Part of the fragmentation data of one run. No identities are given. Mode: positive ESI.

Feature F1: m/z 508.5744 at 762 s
Product m/z: 146.125; 153.005; 162.043; 176.082; 223.099; 248.129; 254.241; 254.282; 256.269; 256.277; 277.140; 281.900; 282.270; 284.295; 286.311; 309.124; 343.078; 426.185; 454.530; 465.509; 506.455; 506.532
Abundance: 320; 354; 309; 349; 349; 371; 320; 269; 326; 343; 343; 349; 314; 1000; 291; 303; 263; 297; 400; 280; 280; 263

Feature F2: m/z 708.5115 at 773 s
Product m/z: 173.083; 184.069; 340.058; 367.245; 480.018; 495.268; 497.291; 503.316; 526.983; 551.327; 552.333; 553.331; 559.471; 573.404; 607.393; 608.394; 614.572; 663.330; 663.453; 664.453; 665.455; 706.552
Abundance: 129; 152; 127; 106; 102; 470; 100; 117; 100; 518; 171; 109; 121; 109; 1000; 363; 121; 107; 641; 251; 173; 106

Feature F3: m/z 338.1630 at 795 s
Product m/z: 129.071; 132.040; 135.086; 147.090; 160.083; 172.084; 173.074; 174.062; 188.107; 189.114; 203.134; 213.112; 237.242; 254.144; 255.119; 267.737; 268.112; 295.165; 296.150; 297.152; 319.167; 336.193
Abundance: 116; 122; 124; 250; 126; 239; 142; 116; 126; 215; 120; 302; 120; 213; 146; 136; 152; 203; 1000; 213; 187; 304

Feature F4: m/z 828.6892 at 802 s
Product m/z: 121.012; 125.005; 142.085; 184.073; 185.070; 193.159; 252.264; 264.263; 282.277; 446.968; 519.697; 549.472; 566.228; 619.623; 630.634; 631.641; 648.636; 687.638; 689.646; 721.677; 725.457; 744.676
Abundance: 111; 89; 81; 1000; 88; 88; 148; 293; 75; 89; 75; 140; 91; 75; 98; 151; 145; 95; 150; 99; 75; 88

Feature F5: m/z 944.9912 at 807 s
Product m/z: 129.101; 158.032; 162.045; 185.081; 203.176; 307.881; 337.263; 337.292; 434.863; 523.847; 605.190; 616.631; 708.823; 716.890; 729.731; 730.956; 760.621; 815.558; 816.659; 853.484; 862.655; 907.939
Abundance: 947; 786; 875; 768; 1000; 750; 947; 803; 750; 732; 750; 893; 750; 875; 786; 786; 750; 875; 750; 750; 768; 732

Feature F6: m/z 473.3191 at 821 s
Product m/z: 87.046; 172.991; 183.058; 200.059; 248.894; 256.099; 317.140; 330.124; 332.711; 347.873; 352.908; 363.165; 363.866; 367.260; 370.077; 386.320; 403.395; 426.116; 431.863; 459.136; 459.826; 473.320
Abundance: 148; 169; 172; 242; 151; 143; 188; 146; 135; 167; 135; 133; 154; 130; 148; 180; 169; 172; 135; 148; 143; 1000

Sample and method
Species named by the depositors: Homo sapiens
MS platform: maXis
Preparation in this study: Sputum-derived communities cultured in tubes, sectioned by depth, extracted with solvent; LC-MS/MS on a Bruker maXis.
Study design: Cultured microbial communities from cystic fibrosis sputum were grown in tubes and sectioned along an oxygen gradient. Tubes were treated with antibiotics (tobramycin) or left untreated, and sections were profiled by LC-MS.
Sample: treatment: untreated; material: sputum culture section
Title: 3D WinCF Tubes
Accession: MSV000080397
